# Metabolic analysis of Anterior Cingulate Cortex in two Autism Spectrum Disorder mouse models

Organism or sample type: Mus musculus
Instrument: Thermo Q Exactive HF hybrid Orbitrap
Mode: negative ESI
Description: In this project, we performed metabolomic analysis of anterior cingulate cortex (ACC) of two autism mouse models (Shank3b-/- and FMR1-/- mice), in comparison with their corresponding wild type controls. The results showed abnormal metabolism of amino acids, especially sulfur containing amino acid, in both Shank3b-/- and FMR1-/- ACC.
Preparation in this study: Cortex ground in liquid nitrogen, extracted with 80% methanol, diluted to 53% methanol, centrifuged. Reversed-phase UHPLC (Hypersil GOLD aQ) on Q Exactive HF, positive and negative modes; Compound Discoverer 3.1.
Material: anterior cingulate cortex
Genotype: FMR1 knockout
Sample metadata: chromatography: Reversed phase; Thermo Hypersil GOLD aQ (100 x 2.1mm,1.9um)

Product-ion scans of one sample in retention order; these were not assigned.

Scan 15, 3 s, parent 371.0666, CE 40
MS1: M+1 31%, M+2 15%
++++ [over 60%]:
223.0284
+++ [25 to 60%]:
89.0429 149.0103 302.2749 302.3109
++ [5 to 25%]:
76.0348 129.9038 283.2429

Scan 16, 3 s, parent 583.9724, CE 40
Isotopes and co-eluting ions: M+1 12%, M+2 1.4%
++++ [over 60%]:
59.2899 82.1795 101.6087 226.5913 281.1064 336.5406 439.8904

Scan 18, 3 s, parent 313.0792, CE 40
++++ [over 60%]:
62.4863 91.0220 100.1332 100.1437 150.9575
+++ [25 to 60%]:
53.2469

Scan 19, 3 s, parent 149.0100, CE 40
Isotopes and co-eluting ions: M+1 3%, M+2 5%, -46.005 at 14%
++++ [over 60%]:
149.0100
+++ [25 to 60%]:
74.9908
++ [5 to 25%]:
53.6303 58.3153 59.3316 62.5964 81.6888 85.4737 95.2204 96.4268

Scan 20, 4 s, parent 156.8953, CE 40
++++ [over 60%]:
156.8954
++ [5 to 25%]:
97.0659 139.8927
+ [up to 5%]:
112.8614

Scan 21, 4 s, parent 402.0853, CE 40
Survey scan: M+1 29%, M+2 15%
++++ [over 60%]:
52.3308 68.1754 101.1437 109.7637 129.5426 130.6577 211.4915 219.4085 308.9040

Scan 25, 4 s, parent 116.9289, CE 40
++++ [over 60%]:
116.9290
++ [5 to 25%]:
99.9259
+ [up to 5%]:
55.5741 65.4724 65.7463 114.8351

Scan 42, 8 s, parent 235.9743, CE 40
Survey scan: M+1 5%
++++ [over 60%]:
59.0141
++ [5 to 25%]:
52.9359 85.9319 179.3812

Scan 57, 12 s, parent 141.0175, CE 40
++++ [over 60%]:
61.9665 69.9407 74.6818 79.6089 90.3841 114.1806

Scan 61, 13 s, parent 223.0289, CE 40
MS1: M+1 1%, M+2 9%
++++ [over 60%]:
223.0287
++ [5 to 25%]:
74.9911 149.0102
+ [up to 5%]:
80.9620 81.9159 88.1247 93.0016 149.1969 162.8932 164.8971 206.9980

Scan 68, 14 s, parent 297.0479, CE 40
++++ [over 60%]:
149.0100 297.0490
++ [5 to 25%]:
60.0034 60.9804 232.0376 264.9863

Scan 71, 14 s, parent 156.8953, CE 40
++++ [over 60%]:
156.8953
++ [5 to 25%]:
139.8926
+ [up to 5%]:
96.1176 96.1250 97.0660 101.1364

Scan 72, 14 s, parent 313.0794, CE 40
++++ [over 60%]:
91.0224 302.2804
+++ [25 to 60%]:
70.9462 72.8768 77.1102 101.1325 296.1302 306.9132

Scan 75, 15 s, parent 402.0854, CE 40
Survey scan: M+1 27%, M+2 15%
++++ [over 60%]:
51.0048 65.2098 73.0743 101.2202

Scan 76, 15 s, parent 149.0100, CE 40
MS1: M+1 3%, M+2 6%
++++ [over 60%]:
149.0098
++ [5 to 25%]:
54.0570 55.3147 111.5950 126.8073

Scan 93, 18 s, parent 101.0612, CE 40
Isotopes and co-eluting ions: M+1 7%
++++ [over 60%]:
101.0611
+++ [25 to 60%]:
99.9261 100.9264 101.0055
++ [5 to 25%]:
100.9340

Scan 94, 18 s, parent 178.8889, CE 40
++++ [over 60%]:
161.8861
+++ [25 to 60%]:
162.8941 178.8892
++ [5 to 25%]:
148.8999

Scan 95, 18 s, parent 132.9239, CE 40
++++ [over 60%]:
115.9211
++ [5 to 25%]:
100.9339
+ [up to 5%]:
86.9255

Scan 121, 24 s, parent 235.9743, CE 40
++++ [over 60%]:
68.8857 73.0744 98.0641 101.1410 158.0741 164.9771

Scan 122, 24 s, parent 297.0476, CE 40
++++ [over 60%]:
149.0099 297.0469
++ [5 to 25%]:
176.0985 264.9859 281.0170

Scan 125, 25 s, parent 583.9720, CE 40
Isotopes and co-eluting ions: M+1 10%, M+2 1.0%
++++ [over 60%]:
54.0754 244.2841 281.1664 302.2776 343.1855

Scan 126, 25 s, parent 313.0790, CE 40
++++ [over 60%]:
91.0225 302.2951
+++ [25 to 60%]:
61.6947 73.0727 75.3929 242.6808

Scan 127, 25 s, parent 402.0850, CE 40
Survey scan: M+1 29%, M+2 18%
++++ [over 60%]:
73.1007 76.0290 83.0579 134.1699 202.0106

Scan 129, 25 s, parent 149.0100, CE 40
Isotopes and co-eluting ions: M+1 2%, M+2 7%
++++ [over 60%]:
149.0100
+++ [25 to 60%]:
74.9910 89.7545 100.7624 124.1064
++ [5 to 25%]:
86.6268 92.7892

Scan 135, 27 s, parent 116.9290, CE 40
++++ [over 60%]:
99.9258 116.9290
+++ [25 to 60%]:
69.9676 77.7631 105.4289

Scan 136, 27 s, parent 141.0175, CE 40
++++ [over 60%]:
59.0142 89.5894 94.6861 107.9480 112.5516

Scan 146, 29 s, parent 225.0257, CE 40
++++ [over 60%]:
225.0262
++ [5 to 25%]:
55.9814 74.9910 207.0654

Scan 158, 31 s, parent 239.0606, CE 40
++++ [over 60%]:
59.0140
++ [5 to 25%]:
211.9460
+ [up to 5%]:
60.0174 61.0183 61.9886 93.9192 110.9219 152.9323 178.9470 194.9785

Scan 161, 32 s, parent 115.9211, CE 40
++++ [over 60%]:
115.9210
+++ [25 to 60%]:
99.9261
+ [up to 5%]:
100.9264

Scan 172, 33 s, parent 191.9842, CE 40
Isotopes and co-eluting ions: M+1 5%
++++ [over 60%]:
59.0140
++ [5 to 25%]:
107.9267
+ [up to 5%]:
90.9239 91.9317 149.9375 150.9348 191.9848

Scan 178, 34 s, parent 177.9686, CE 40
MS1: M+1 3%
++++ [over 60%]:
59.0140
+ [up to 5%]:
90.9240 91.9215 91.9315 108.9243 150.9343 151.9530 177.9683

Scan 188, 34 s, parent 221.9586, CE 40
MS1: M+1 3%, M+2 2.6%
++++ [over 60%]:
59.0141 177.9685
++ [5 to 25%]:
50.7449 87.8481 91.1378 98.5818

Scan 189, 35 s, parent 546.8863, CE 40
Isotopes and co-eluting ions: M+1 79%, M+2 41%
++++ [over 60%]:
59.0141 302.2762
+++ [25 to 60%]:
65.9184 233.9416 237.2105 266.7434 454.9359 466.2916

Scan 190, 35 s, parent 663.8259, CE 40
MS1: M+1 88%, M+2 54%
++++ [over 60%]:
59.0139 162.1500 176.2156 256.2316 280.9584 337.1836 487.8656

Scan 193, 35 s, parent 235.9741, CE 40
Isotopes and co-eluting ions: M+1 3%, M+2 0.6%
++++ [over 60%]:
59.0140
++ [5 to 25%]:
191.9846
+ [up to 5%]:
60.0175 208.9511 235.9743

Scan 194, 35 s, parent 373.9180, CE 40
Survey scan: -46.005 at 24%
++++ [over 60%]:
59.0141
+++ [25 to 60%]:
193.9639 235.9742
++ [5 to 25%]:
61.9886 257.9193 302.3091

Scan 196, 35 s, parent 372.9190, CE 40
++++ [over 60%]:
59.0141
++ [5 to 25%]:
60.0173 61.9887 193.9637 194.9638 235.9739 236.9737 302.2962 330.9096
+ [up to 5%]:
56.9274 92.9294 111.1293 138.1721 237.9756

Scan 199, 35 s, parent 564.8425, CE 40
++++ [over 60%]:
96.0679 220.8951 302.2713 302.3046 346.8685 351.2131 376.7542

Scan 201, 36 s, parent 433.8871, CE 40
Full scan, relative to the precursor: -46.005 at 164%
++++ [over 60%]:
149.1296 191.9322 244.1354 345.3527 360.3707

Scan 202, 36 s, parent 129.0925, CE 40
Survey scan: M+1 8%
++++ [over 60%]:
50.0857 54.5303 72.1824 75.3655 84.8678 115.5981 122.7433 129.0925

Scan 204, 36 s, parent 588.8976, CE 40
++++ [over 60%]:
302.2880
+++ [25 to 60%]:
55.0758 59.0142 76.9480 133.1280 143.8310 153.8897 379.0150

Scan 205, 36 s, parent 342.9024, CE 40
++++ [over 60%]:
59.0138 148.9390 302.2906
+++ [25 to 60%]:
167.1954

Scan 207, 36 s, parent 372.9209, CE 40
++++ [over 60%]:
59.0141
++ [5 to 25%]:
60.0174 61.9885 131.8915 193.9639 194.9625 234.9773 235.9731 236.9738 238.9705 272.2251 330.9125

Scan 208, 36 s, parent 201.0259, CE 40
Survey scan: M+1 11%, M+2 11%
++++ [over 60%]:
59.0141
++ [5 to 25%]:
158.8938 159.8941 201.0266
+ [up to 5%]:
81.9185 149.1225 157.0358

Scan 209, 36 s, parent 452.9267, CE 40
++++ [over 60%]:
59.0142 74.1202
+++ [25 to 60%]:
60.5884 194.7427

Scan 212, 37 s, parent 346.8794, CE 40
++++ [over 60%]:
59.8985 169.9195 246.7613 256.2408 302.2908

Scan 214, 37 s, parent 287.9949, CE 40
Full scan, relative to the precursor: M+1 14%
++++ [over 60%]:
59.0141
++ [5 to 25%]:
52.2206 73.4399 87.3354 102.8287 105.8757 137.1926 250.2909

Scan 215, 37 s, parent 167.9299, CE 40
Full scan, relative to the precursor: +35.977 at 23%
++++ [over 60%]:
167.9294
+++ [25 to 60%]:
90.6715 109.0952

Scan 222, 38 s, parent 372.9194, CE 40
++++ [over 60%]:
59.0140
++ [5 to 25%]:
61.0185 68.0324 79.0851 83.0597 116.9220 176.9511 193.9629 225.9727 234.9769 236.9738 274.0550 330.9144

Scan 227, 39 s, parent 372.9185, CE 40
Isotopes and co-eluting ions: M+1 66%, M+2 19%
++++ [over 60%]:
59.0141
++ [5 to 25%]:
61.9885 193.9637 236.9733

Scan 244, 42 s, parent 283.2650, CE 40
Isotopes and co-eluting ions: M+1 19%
++++ [over 60%]:
283.2650
+ [up to 5%]:
157.0236

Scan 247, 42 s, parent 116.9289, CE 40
++++ [over 60%]:
116.9289
+++ [25 to 60%]:
99.9262
+ [up to 5%]:
99.9464 100.9263

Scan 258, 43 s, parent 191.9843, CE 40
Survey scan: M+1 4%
++++ [over 60%]:
59.0140
++ [5 to 25%]:
107.9265
+ [up to 5%]:
80.9660 90.9239 101.1348 149.1272 149.9379 191.9836

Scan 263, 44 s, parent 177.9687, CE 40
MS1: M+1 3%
++++ [over 60%]:
59.0141
+ [up to 5%]:
90.9237 91.9215 91.9316 150.9346 151.9525 177.9684

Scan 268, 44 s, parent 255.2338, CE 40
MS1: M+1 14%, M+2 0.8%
++++ [over 60%]:
255.2337
+ [up to 5%]:
104.0940

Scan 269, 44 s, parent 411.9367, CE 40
++++ [over 60%]:
59.0140
+++ [25 to 60%]:
235.9745
++ [5 to 25%]:
74.0153 137.9692 234.9771 302.2878

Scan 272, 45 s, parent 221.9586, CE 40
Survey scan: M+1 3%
++++ [over 60%]:
59.0141
+++ [25 to 60%]:
177.9686
++ [5 to 25%]:
54.5011 70.3074 73.2453 79.6304 86.9998

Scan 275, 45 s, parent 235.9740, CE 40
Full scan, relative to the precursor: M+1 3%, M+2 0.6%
++++ [over 60%]:
59.0140
++ [5 to 25%]:
191.9846
+ [up to 5%]:
60.0174 208.9510 235.9743

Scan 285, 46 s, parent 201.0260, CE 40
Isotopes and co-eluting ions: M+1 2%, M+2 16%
++++ [over 60%]:
59.0141
++ [5 to 25%]:
158.8942 201.0267
+ [up to 5%]:
112.0081 157.0361 159.0153 159.8951

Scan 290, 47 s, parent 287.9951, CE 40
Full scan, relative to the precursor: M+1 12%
++++ [over 60%]:
59.0140
++ [5 to 25%]:
101.1698 122.6353 197.6230

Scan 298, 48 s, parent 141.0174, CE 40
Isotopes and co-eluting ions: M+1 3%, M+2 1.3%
++++ [over 60%]:
59.0141
++ [5 to 25%]:
53.7440 54.5545 63.0672 74.2248 76.9135

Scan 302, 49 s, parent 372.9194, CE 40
++++ [over 60%]:
59.0140
++ [5 to 25%]:
55.0863 89.0529 236.9752

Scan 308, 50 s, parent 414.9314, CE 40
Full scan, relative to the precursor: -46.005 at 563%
++++ [over 60%]:
54.9127 59.0141 260.1535

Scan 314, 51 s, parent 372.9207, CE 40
++++ [over 60%]:
59.0141
+++ [25 to 60%]:
302.2885
++ [5 to 25%]:
62.0467 236.9728

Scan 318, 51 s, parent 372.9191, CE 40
++++ [over 60%]:
59.0141
++ [5 to 25%]:
166.9313 181.8079 236.9751 319.0067

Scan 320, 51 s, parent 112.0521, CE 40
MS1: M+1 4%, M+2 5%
++++ [over 60%]:
112.0520
+ [up to 5%]:
52.5380 55.5635 65.0406 85.5109 105.7480 109.9986

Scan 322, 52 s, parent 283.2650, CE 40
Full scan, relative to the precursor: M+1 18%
++++ [over 60%]:
283.2649
+ [up to 5%]:
70.8155

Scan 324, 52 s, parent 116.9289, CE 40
++++ [over 60%]:
116.9289
+++ [25 to 60%]:
99.9262
+ [up to 5%]:
100.9262

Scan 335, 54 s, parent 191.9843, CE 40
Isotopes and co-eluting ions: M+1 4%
++++ [over 60%]:
59.0140
++ [5 to 25%]:
107.9267
+ [up to 5%]:
77.9523 91.9318

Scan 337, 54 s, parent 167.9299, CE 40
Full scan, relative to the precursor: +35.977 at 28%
++++ [over 60%]:
54.8224 60.7249 65.8261 90.4006 101.1334 103.6182 136.0236 159.4687 167.9304

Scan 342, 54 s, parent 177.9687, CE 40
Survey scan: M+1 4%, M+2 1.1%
++++ [over 60%]:
59.0140
+ [up to 5%]:
90.9240 91.9216 91.9316 151.9532 177.9686

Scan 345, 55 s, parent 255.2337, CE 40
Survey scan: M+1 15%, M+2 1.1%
++++ [over 60%]:
255.2338
+ [up to 5%]:
80.9618

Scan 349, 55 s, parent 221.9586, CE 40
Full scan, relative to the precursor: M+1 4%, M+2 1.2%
++++ [over 60%]:
59.0141 177.9686
++ [5 to 25%]:
62.9131 90.9234

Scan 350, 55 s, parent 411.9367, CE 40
++++ [over 60%]:
59.0141
+++ [25 to 60%]:
235.9744
++ [5 to 25%]:
154.9116 159.1422 191.9858 234.9761 302.2908
